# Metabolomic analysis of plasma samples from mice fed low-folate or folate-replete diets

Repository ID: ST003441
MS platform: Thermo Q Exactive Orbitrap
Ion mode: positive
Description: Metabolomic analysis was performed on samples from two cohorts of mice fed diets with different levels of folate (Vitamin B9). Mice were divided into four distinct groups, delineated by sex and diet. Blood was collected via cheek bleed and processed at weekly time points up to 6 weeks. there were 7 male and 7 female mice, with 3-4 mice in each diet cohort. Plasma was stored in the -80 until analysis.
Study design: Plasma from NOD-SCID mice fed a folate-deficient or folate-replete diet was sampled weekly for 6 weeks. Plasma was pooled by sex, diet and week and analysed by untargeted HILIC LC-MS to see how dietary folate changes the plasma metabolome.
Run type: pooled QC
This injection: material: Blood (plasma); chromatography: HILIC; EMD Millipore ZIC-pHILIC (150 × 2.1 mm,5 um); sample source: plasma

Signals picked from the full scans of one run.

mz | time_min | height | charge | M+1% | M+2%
268.893 | 16.62 | 4.6e4 | - | - | -
141.066 | 16.66 | 4.2e4 | - | - | -
375.937 | 16.68 | 1.2e5 | - | - | -
183.102 | 16.70 | 5.9e4 | - | - | -
115.095 | 16.70 | 5.3e4 | - | - | -
98.071 | 16.70 | 4.9e4 | - | - | -
313.983 | 16.70 | 4.7e4 | - | - | -
130.032 | 16.70 | 4.0e4 | - | - | -
193.095 | 16.72 | 2.9e5 | - | - | -
127.050 | 16.72 | 5.9e4 | - | - | -
122.006 | 16.72 | 5.0e4 | - | - | -
167.107 | 16.74 | 5.0e4 | - | - | -
171.100 | 16.74 | 4.2e4 | - | - | -
119.086 | 16.76 | 6.5e4 | - | - | -
234.089 | 16.76 | 5.9e4 | - | - | -
177.055 | 16.76 | 4.5e4 | - | - | -
206.140 | 16.78 | 4.8e4 | - | - | -
118.065 | 16.78 | 4.4e4 | - | - | -
135.107 | 16.80 | 6.1e4 | - | - | -
203.053 | 16.80 | 6.0e4 | - | - | -
119.040 | 16.80 | 5.2e4 | - | - | -
97.991 | 16.82 | 1.4e5 | - | - | -
126.074 | 16.82 | 6.5e4 | - | - | -
296.051 | 16.82 | 6.0e4 | - | - | -
274.057 | 16.82 | 5.8e4 | - | - | -
119.090 | 16.84 | 9.2e4 | - | - | -
231.143 | 16.84 | 5.3e4 | - | - | -
167.034 | 16.84 | 4.6e4 | - | - | -
212.013 | 16.86 | 1.5e5 | - | - | -
251.047 | 16.86 | 7.1e4 | - | - | -
135.107 | 16.86 | 5.5e4 | - | - | -
141.091 | 16.86 | 4.6e4 | - | - | -
193.159 | 16.88 | 7.1e4 | - | - | -
137.106 | 16.88 | 5.4e4 | - | - | -
123.117 | 16.88 | 5.2e4 | - | - | -
110.071 | 16.88 | 4.7e4 | - | - | -
213.095 | 16.90 | 2.2e5 | - | - | -
220.182 | 16.90 | 5.5e4 | - | - | -
139.112 | 16.90 | 5.2e4 | - | - | -
147.076 | 16.90 | 4.5e4 | - | - | -
124.039 | 16.92 | 5.6e4 | - | - | -
147.984 | 16.94 | 5.4e4 | - | - | -
133.086 | 16.96 | 5.5e4 | - | - | -
98.071 | 16.96 | 4.2e4 | - | - | -
74.068 | 16.98 | 6.3e4 | - | - | -
441.297 | 16.98 | 5.3e4 | - | - | -
421.321 | 16.98 | 4.3e4 | - | - | -
297.960 | 17.00 | 9.5e4 | - | - | -
228.232 | 17.00 | 4.3e4 | - | - | -
159.113 | 17.00 | 4.2e4 | - | - | -
128.071 | 17.02 | 8.1e4 | - | - | -
563.996 | 17.02 | 5.6e4 | - | - | -
142.123 | 17.04 | 4.0e4 | - | - | -
127.050 | 17.06 | 5.0e4 | - | - | -
123.117 | 17.06 | 4.5e4 | - | - | -
168.102 | 17.06 | 4.4e4 | - | - | -
378.900 | 17.08 | 8.5e4 | - | - | -
135.096 | 17.08 | 6.3e4 | - | - | -
156.102 | 17.08 | 5.9e4 | - | - | -
125.096 | 17.08 | 4.2e4 | - | - | -
97.040 | 17.10 | 7.2e4 | - | - | -
371.315 | 17.10 | 6.3e4 | - | - | -
100.112 | 17.10 | 5.8e4 | - | - | -
129.139 | 17.10 | 5.6e4 | - | - | -
180.102 | 17.10 | 5.3e4 | - | - | -
120.972 | 17.10 | 5.0e4 | - | - | -
212.103 | 17.12 | 2.9e5 | - | - | -
126.055 | 17.12 | 6.4e4 | - | - | -
126.103 | 17.14 | 2.8e5 | - | - | -
244.933 | 17.14 | 9.0e4 | - | - | -
213.146 | 17.14 | 4.6e4 | - | - | -
352.921 | 17.16 | 1.1e5 | - | - | -
420.332 | 17.16 | 7.8e4 | - | - | -
257.933 | 17.16 | 5.5e4 | - | - | -
252.144 | 17.16 | 4.8e4 | - | - | -
158.118 | 17.16 | 4.5e4 | - | - | -
237.911 | 17.18 | 6.6e4 | - | - | -
151.050 | 17.20 | 4.4e4 | - | - | -
84.044 | 17.22 | 8.8e4 | - | - | -
183.102 | 17.22 | 5.4e4 | - | - | -
98.060 | 17.22 | 4.0e4 | - | - | -
273.960 | 17.24 | 5.5e4 | - | - | -
144.993 | 17.24 | 5.2e4 | - | - | -
233.915 | 17.26 | 2.2e5 | - | - | -
142.098 | 17.26 | 7.3e4 | - | - | -
239.149 | 17.26 | 3.9e4 | - | - | -
212.016 | 17.29 | 1.1e5 | - | - | -
135.107 | 17.29 | 6.1e4 | - | - | -
228.232 | 17.29 | 5.0e4 | - | - | -
256.983 | 17.29 | 4.8e4 | - | - | -
141.091 | 17.29 | 4.2e4 | - | - | -
125.107 | 17.33 | 1.1e5 | - | - | -
195.088 | 17.33 | 4.2e4 | - | - | -
212.176 | 17.35 | 1.7e5 | - | - | -
209.069 | 17.35 | 1.2e5 | - | - | -
172.153 | 17.35 | 1.0e5 | - | - | -
142.086 | 17.35 | 8.9e4 | - | - | -
202.068 | 17.35 | 7.7e4 | - | - | -
290.905 | 17.35 | 5.8e4 | - | - | -
203.053 | 17.35 | 5.6e4 | - | - | -
137.106 | 17.35 | 5.6e4 | - | - | -
125.096 | 17.35 | 4.7e4 | - | - | -
212.109 | 17.37 | 1.5e5 | - | - | -
438.841 | 17.37 | 1.2e5 | - | - | -
100.039 | 17.37 | 6.4e4 | - | - | -
156.102 | 17.37 | 5.1e4 | - | - | -
167.082 | 17.37 | 4.9e4 | - | - | -
170.118 | 17.39 | 8.5e4 | - | - | -
211.169 | 17.39 | 7.1e4 | - | - | -
120.024 | 17.39 | 7.1e4 | - | - | -
212.012 | 17.41 | 1.5e5 | - | - | -
173.117 | 17.41 | 1.2e5 | - | - | -
146.165 | 17.41 | 7.1e4 | - | - | -
199.144 | 17.41 | 5.3e4 | - | - | -
127.050 | 17.41 | 4.9e4 | - | - | -
142.948 | 17.41 | 4.2e4 | - | - | -
138.066 | 17.41 | 4.0e4 | - | - | -
421.173 | 17.43 | 9.7e4 | - | - | -
151.112 | 17.43 | 8.6e4 | - | - | -
96.064 | 17.43 | 7.4e4 | - | - | -
160.901 | 17.43 | 5.6e4 | - | - | -
120.972 | 17.43 | 5.5e4 | - | - | -
123.117 | 17.43 | 5.1e4 | - | - | -
143.082 | 17.43 | 4.8e4 | - | - | -
71.085 | 17.43 | 4.4e4 | - | - | -
162.929 | 17.45 | 1.2e5 | - | - | -
249.185 | 17.45 | 9.0e4 | - | - | -
174.001 | 17.45 | 5.3e4 | - | - | -
130.050 | 17.45 | 5.3e4 | - | - | -
141.066 | 17.45 | 5.0e4 | - | - | -
100.024 | 17.45 | 3.9e4 | - | - | -
177.055 | 17.45 | 3.8e4 | - | - | -
213.095 | 17.47 | 2.3e5 | - | - | -
434.334 | 17.47 | 8.3e4 | - | - | -
212.115 | 17.47 | 5.9e4 | - | - | -
231.124 | 17.47 | 5.9e4 | - | - | -
452.880 | 17.49 | 1.2e5 | - | - | -
446.167 | 17.49 | 6.8e4 | - | - | -
240.918 | 17.49 | 5.9e4 | - | - | -
274.994 | 17.49 | 4.9e4 | - | - | -
274.944 | 17.51 | 1.0e5 | - | - | -
96.957 | 17.51 | 7.8e4 | - | - | -
404.858 | 17.51 | 7.7e4 | - | - | -
110.071 | 17.51 | 5.5e4 | - | - | -
169.134 | 17.51 | 5.5e4 | - | - | -
122.006 | 17.51 | 4.6e4 | - | - | -
186.149 | 17.51 | 3.9e4 | - | - | -
237.196 | 17.53 | 5.8e4 | - | - | -
135.106 | 17.53 | 5.6e4 | - | - | -
326.881 | 17.53 | 5.2e4 | - | - | -
168.102 | 17.53 | 5.2e4 | - | - | -
113.090 | 17.53 | 5.0e4 | - | - | -
452.321 | 17.53 | 4.5e4 | - | - | -
98.984 | 17.53 | 4.4e4 | - | - | -
218.895 | 17.53 | 4.4e4 | - | - | -
180.102 | 17.55 | 4.2e4 | - | - | -
197.017 | 17.57 | 6.8e4 | - | - | -
133.086 | 17.57 | 5.6e4 | - | - | -
158.118 | 17.57 | 4.6e4 | - | - | -
277.179 | 17.57 | 4.5e4 | - | - | -
98.060 | 17.57 | 4.4e4 | - | - | -
198.001 | 17.59 | 1.0e5 | - | - | -
300.885 | 17.61 | 8.4e4 | - | - | -
105.954 | 17.61 | 8.2e4 | - | - | -
90.063 | 17.61 | 4.7e4 | - | - | -
141.091 | 17.61 | 4.7e4 | - | - | -
97.076 | 17.61 | 4.2e4 | - | - | -
422.868 | 17.63 | 8.1e4 | - | - | -
366.873 | 17.63 | 6.4e4 | - | - | -
146.926 | 17.63 | 5.3e4 | - | - | -
169.122 | 17.63 | 5.1e4 | - | - | -
252.997 | 17.63 | 5.0e4 | - | - | -
100.039 | 17.63 | 4.6e4 | - | - | -
371.315 | 17.65 | 5.1e4 | - | - | -
240.142 | 17.67 | 9.2e4 | - | - | -
156.102 | 17.67 | 5.9e4 | - | - | -
119.040 | 17.67 | 5.6e4 | - | - | -
220.182 | 17.67 | 4.7e4 | - | - | -
116.115 | 17.67 | 4.4e4 | - | - | -
185.127 | 17.69 | 4.6e4 | - | - | -
212.164 | 17.69 | 3.8e4 | - | - | -
195.123 | 17.71 | 5.8e4 | - | - | -
378.874 | 17.71 | 5.3e4 | - | - | -
229.199 | 17.71 | 4.9e4 | - | - | -
374.903 | 17.73 | 2.3e5 | - | - | -
296.926 | 17.73 | 1.3e5 | - | - | -
212.112 | 17.73 | 1.0e5 | - | - | -
344.892 | 17.73 | 7.2e4 | - | - | -
135.107 | 17.73 | 5.2e4 | - | - | -
366.210 | 17.73 | 5.2e4 | - | - | -
360.864 | 17.73 | 3.8e4 | - | - | -
212.081 | 17.75 | 1.4e5 | - | - | -
140.959 | 17.75 | 7.5e4 | - | - | -
139.112 | 17.75 | 5.0e4 | - | - | -
215.223 | 17.75 | 4.2e4 | - | - | -
169.086 | 17.75 | 3.9e4 | - | - | -
212.014 | 17.77 | 1.4e5 | - | - | -
164.930 | 17.77 | 8.0e4 | - | - | -
146.925 | 17.77 | 6.9e4 | - | - | -
400.856 | 17.77 | 6.2e4 | - | - | -
